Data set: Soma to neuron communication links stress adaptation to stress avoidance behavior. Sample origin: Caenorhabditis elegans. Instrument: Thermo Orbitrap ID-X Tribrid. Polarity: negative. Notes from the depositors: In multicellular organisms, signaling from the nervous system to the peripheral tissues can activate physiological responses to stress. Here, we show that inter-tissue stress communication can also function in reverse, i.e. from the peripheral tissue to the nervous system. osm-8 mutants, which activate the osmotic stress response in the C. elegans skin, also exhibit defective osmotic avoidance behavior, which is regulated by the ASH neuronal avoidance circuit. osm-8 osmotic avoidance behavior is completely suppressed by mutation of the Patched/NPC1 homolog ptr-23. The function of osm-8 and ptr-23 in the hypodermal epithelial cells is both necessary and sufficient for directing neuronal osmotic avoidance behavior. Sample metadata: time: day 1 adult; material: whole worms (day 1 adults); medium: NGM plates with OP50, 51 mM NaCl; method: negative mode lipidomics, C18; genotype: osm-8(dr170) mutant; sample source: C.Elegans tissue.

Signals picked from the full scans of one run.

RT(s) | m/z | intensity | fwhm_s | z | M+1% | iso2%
982 | 491.408 | 1.7e5 | 6 | - | - | -
982 | 645.557 | 1.3e5 | 6 | - | - | -
982 | 298.247 | 1.2e5 | 29 | - | - | -
982 | 808.585 | 1.1e5 | 8 | - | - | -
982 | 708.579 | 8.4e4 | 6 | - | - | -
982 | 842.626 | 7.2e4 | 8 | - | - | -
982 | 360.174 | 5.4e4 | 127 | - | - | -
982 | 471.296 | 4.9e4 | 11 | - | - | -
982 | 258.143 | 4.4e4 | 15 | - | - | -
982 | 561.255 | 4.4e4 | 14 | - | - | -
982 | 415.306 | 4.0e4 | 26 | - | - | -
982 | 309.280 | 3.6e4 | 12 | - | - | -
982 | 339.217 | 3.6e4 | 11 | - | - | -
983 | 759.601 | 1.5e5 | 9 | 1 | 37 | -
983 | 1462.150 | 1.5e5 | 6 | - | - | -
983 | 429.249 | 1.1e5 | 73 | - | - | -
983 | 471.260 | 1.0e5 | 9 | - | - | -
983 | 349.186 | 5.9e4 | 166 | - | - | -
983 | 559.276 | 5.5e4 | 14 | - | - | -
983 | 499.254 | 5.4e4 | 18 | - | - | -
983 | 477.307 | 5.1e4 | 24 | - | - | -
983 | 467.374 | 4.8e4 | 17 | - | - | -
983 | 415.161 | 4.8e4 | 29 | - | - | -
983 | 404.200 | 4.7e4 | 21 | - | - | -
983 | 301.217 | 4.6e4 | 32 | - | - | -
983 | 270.215 | 4.3e4 | 12 | - | - | -
983 | 430.216 | 4.1e4 | 9 | - | - | -
983 | 388.205 | 4.0e4 | 11 | - | - | -
983 | 474.242 | 3.8e4 | 17 | - | - | -
983 | 485.312 | 3.7e4 | 12 | - | - | -
983 | 455.374 | 3.7e4 | 11 | - | - | -
985 | 1434.127 | 1.7e5 | 6 | - | - | -
985 | 880.565 | 1.4e5 | 6 | - | - | -
985 | 779.554 | 1.0e5 | 6 | - | - | -
985 | 513.306 | 4.5e4 | 17 | - | - | -
985 | 677.535 | 3.9e4 | 9 | - | - | -
985 | 290.969 | 3.4e4 | 14 | - | - | -
986 | 845.674 | 9.2e4 | 6 | - | - | -
986 | 288.117 | 5.3e4 | 21 | - | - | -
986 | 280.236 | 5.1e4 | 43 | - | - | -
